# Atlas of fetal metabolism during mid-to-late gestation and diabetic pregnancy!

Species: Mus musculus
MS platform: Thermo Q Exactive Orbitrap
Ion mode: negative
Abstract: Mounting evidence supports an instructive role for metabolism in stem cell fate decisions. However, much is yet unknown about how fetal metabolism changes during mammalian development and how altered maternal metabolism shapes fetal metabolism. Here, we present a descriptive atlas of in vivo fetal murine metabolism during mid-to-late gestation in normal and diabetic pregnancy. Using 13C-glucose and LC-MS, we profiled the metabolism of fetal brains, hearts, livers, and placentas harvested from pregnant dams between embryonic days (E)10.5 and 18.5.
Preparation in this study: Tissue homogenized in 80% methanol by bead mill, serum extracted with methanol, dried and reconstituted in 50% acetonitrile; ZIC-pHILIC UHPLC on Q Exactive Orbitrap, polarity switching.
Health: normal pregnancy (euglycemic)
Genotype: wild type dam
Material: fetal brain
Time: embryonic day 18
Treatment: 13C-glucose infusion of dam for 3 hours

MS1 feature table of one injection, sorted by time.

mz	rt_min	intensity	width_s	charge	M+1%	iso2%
183.0298	17.07	3.0e4	48	-	-	-
182.9410	17.07	2.2e4	52	-	-	-
184.9361	17.07	1.6e4	52	-	-	-
296.8800	17.07	1.5e4	145	-	-	-
184.9751	17.07	1.2e4	25	-	-	-
160.9079	17.07	1.1e4	49	-	-	-
152.9814	17.13	2.0e4	184	-	-	-
138.9807	17.13	1.1e4	222	-	-	-
256.8884	17.13	1.1e4	254	-	-	-
299.8611	17.13	1.0e4	14	-	-	-
182.8966	17.19	5.0e4	17	-	-	-
254.9291	17.19	1.7e4	152	-	-	-
410.8324	17.19	1.1e4	138	-	-	-
158.9067	17.19	1.1e4	34	-	-	-
156.9062	17.24	3.3e4	52	-	-	-
336.8654	17.24	3.0e4	230	-	-	-
436.8233	17.24	1.2e4	233	-	-	-
234.9305	17.30	1.6e4	278	-	-	-
194.9623	17.30	1.4e4	114	-	-	-
356.8642	17.30	1.0e4	73	-	-	-
194.9502	17.36	1.1e5	211	-	-	-
166.0289	17.36	1.1e4	107	-	-	-
180.9560	17.42	9.9e4	288	1	13	-
354.8759	17.42	6.1e4	201	-	-	-
316.0424	17.42	1.4e4	265	-	-	-
276.8993	17.47	2.7e4	131	-	-	-
320.8882	17.53	1.5e4	97	-	-	-
520.8047	17.53	1.4e4	63	-	-	-
300.9018	17.53	1.3e4	211	-	-	-
294.9093	17.59	5.1e4	103	-	-	-
376.8576	17.59	4.7e4	124	-	-	-
306.8950	17.59	2.9e4	48	-	-	-
189.9566	17.59	1.6e4	295	-	-	-
94.9691	17.59	1.3e4	48	-	-	-
238.8890	17.59	1.2e4	35	-	-	-
258.9458	17.59	1.2e4	114	-	-	-
146.9853	17.59	1.0e4	45	-	-	-
290.0271	17.64	4.7e4	288	-	-	-
272.0167	17.64	2.8e4	298	-	-	-
206.9354	17.64	1.7e4	278	-	-	-
355.9981	17.64	1.3e4	45	-	-	-
299.8855	17.64	1.3e4	35	-	-	-
224.9136	17.71	4.6e4	79	-	-	-
460.8394	17.71	2.2e4	45	-	-	-
288.8931	17.71	2.2e4	240	-	-	-
342.8702	17.71	2.0e4	48	-	-	-
323.8717	17.71	1.5e4	24	-	-	-
442.8278	17.71	1.2e4	55	-	-	-
222.9130	17.76	1.0e5	285	-	-	-
234.9428	17.76	5.3e4	62	-	-	-
146.9639	17.76	2.8e4	38	-	-	-
426.8517	17.76	2.4e4	41	-	-	-
260.9216	17.76	1.9e4	52	-	-	-
247.9099	17.76	1.4e4	34	-	-	-
238.8894	17.76	1.1e4	14	-	-	-
344.8500	17.76	1.1e4	69	-	-	-
298.9379	17.76	1.1e4	42	-	-	-
246.9279	17.82	1.0e5	79	1	13	18
312.0089	17.82	7.1e4	62	-	-	-
169.0850	17.82	1.2e4	243	-	-	-
310.8753	17.88	8.0e4	38	-	-	-
312.8995	17.88	5.0e4	48	-	-	-
262.9058	17.88	4.1e4	58	-	-	-
316.8907	17.88	2.5e4	45	-	-	-
335.8801	17.88	2.3e4	21	-	-	-
482.8219	17.88	1.9e4	41	-	-	-
368.8653	17.88	1.9e4	24	-	-	-
328.8764	17.93	6.2e4	44	-	-	-
394.8474	17.93	5.3e4	24	-	-	-
377.9800	17.93	5.1e4	48	-	-	-
300.9143	17.93	4.3e4	41	-	-	-
264.9064	17.93	3.7e4	58	-	-	-
352.8914	17.93	3.7e4	48	-	-	-
434.8390	17.93	3.4e4	24	-	-	-
448.8334	17.93	3.2e4	24	-	-	-
330.8782	17.93	3.0e4	20	-	-	-
378.8704	17.93	2.4e4	30	-	-	-
288.8847	17.93	2.2e4	48	-	-	-
238.9110	17.93	2.0e4	24	-	-	-
286.9202	17.93	1.7e4	38	-	-	-
611.9508	17.93	1.5e4	17	-	-	-
406.8778	17.93	1.5e4	17	-	-	-
382.8622	17.93	1.4e4	38	-	-	-
429.8341	17.93	1.4e4	17	-	-	-
548.7915	17.93	1.2e4	24	-	-	-
266.9272	17.99	1.2e5	58	-	-	-
350.8674	17.99	7.6e4	24	-	-	-
332.8986	17.99	6.9e4	34	-	-	-
303.9001	17.99	6.4e4	20	-	-	-
291.8930	17.99	6.2e4	24	-	-	-
250.9185	17.99	5.1e4	24	-	-	-
306.9193	17.99	5.0e4	27	-	-	-
418.8629	17.99	4.0e4	27	-	-	-
370.8696	17.99	3.8e4	20	-	-	-
388.8620	17.99	3.0e4	14	-	-	-
436.8409	17.99	2.8e4	24	-	-	-
338.8821	17.99	2.8e4	13	-	-	-
283.9042	17.99	2.7e4	24	-	-	-
318.8859	17.99	2.6e4	14	-	-	-
371.8671	17.99	2.5e4	13	-	-	-
